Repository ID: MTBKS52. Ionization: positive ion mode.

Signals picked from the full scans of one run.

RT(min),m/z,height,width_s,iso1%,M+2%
17.42,541.444,1.8e1,6,-,-
17.43,613.531,4.5e1,4,-,-
17.43,526.525,4.4e1,6,-,-
17.43,686.640,4.2e1,3,-,-
17.43,452.410,2.3e1,9,-,-
17.43,468.387,2.0e1,5,-,-
17.44,706.680,5.4e1,6,-,-
17.44,612.630,3.2e1,6,-,-
17.44,508.469,3.0e1,4,-,-
17.44,339.349,2.8e1,10,-,-
17.44,567.544,4.7e1,5,-,-
17.44,720.715,4.1e1,5,-,-
17.44,532.472,3.6e1,3,-,-
17.44,705.522,2.9e1,4,-,-
17.44,777.690,1.4e1,5,-,-
17.45,574.513,5.4e1,3,-,-
17.45,522.488,5.0e1,9,-,-
17.45,643.571,4.9e1,10,-,-
17.45,534.503,4.8e1,5,-,-
17.45,718.702,4.6e1,3,-,-
17.45,708.703,3.6e1,5,-,-
17.45,504.446,2.7e1,5,-,-
17.45,226.955,2.5e1,6,-,-
17.45,743.705,2.1e1,5,-,-
17.46,573.499,4.6e1,7,-,-
17.46,549.508,4.1e1,7,-,-
17.46,331.209,1.7e1,5,-,-
17.46,768.708,1.4e1,3,-,-
17.47,536.509,5.4e1,18,-,-
17.47,687.639,3.8e1,5,-,-
17.47,555.553,3.6e1,8,-,-
17.47,438.383,2.2e1,5,-,-
17.47,265.964,2.1e1,6,-,-
17.48,669.619,4.9e1,7,-,-
17.48,682.631,4.7e1,4,-,-
17.48,406.330,3.6e1,5,-,-
17.48,597.609,3.2e1,7,-,-
17.48,523.489,3.1e1,5,-,-
17.48,103.957,2.6e1,17,-,-
17.48,479.422,1.6e1,5,-,-
